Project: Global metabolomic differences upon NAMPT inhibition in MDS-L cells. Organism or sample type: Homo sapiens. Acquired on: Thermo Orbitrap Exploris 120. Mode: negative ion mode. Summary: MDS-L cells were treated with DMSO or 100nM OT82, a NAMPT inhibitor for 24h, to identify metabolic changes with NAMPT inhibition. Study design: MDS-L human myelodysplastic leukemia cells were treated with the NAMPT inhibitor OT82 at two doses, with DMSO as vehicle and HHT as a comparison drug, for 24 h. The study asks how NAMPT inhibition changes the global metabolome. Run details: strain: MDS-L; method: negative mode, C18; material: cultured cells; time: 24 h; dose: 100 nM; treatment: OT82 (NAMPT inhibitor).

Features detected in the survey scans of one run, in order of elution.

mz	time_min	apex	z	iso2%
780.574	2.71	3.3e4	-	-
392.284	2.71	3.2e4	-	-
513.365	2.71	2.8e4	-	-
681.480	2.71	2.8e4	-	-
145.051	2.71	5.9e4	-	-
269.249	2.71	4.2e4	-	-
595.372	2.71	4.0e4	-	-
289.093	2.71	3.7e4	-	-
451.362	2.71	3.2e4	-	-
187.134	2.71	2.8e4	-	-
299.259	2.72	8.4e4	-	-
659.544	2.72	6.6e4	-	-
113.061	2.72	4.9e4	-	-
301.166	2.72	3.6e4	-	-
365.137	2.72	2.7e4	-	-
122.024	2.72	2.5e4	-	-
157.872	2.72	5.2e4	-	-
597.368	2.72	2.6e4	-	-
372.294	2.73	2.8e5	-	-
864.569	2.73	6.2e4	-	-
227.074	2.73	3.9e4	-	-
579.358	2.73	3.9e4	-	-
215.129	2.73	3.2e4	-	-
287.150	2.73	3.1e4	-	-
341.270	2.73	7.8e4	-	-
275.114	2.73	4.1e4	-	-
279.127	2.73	2.8e4	-	-
583.513	2.73	2.8e5	1	-
335.221	2.73	8.5e4	-	-
536.406	2.73	5.1e4	-	-
661.490	2.73	4.7e4	-	-
211.061	2.73	3.7e4	-	-
472.258	2.73	2.9e4	-	-
106.029	2.74	3.1e4	-	-
74.025	2.74	2.9e4	-	-
366.222	2.74	3.2e4	-	-
207.012	2.75	4.4e4	-	-
128.933	2.75	4.3e4	-	-
679.547	2.75	3.8e4	-	-
513.355	2.75	3.6e4	-	-
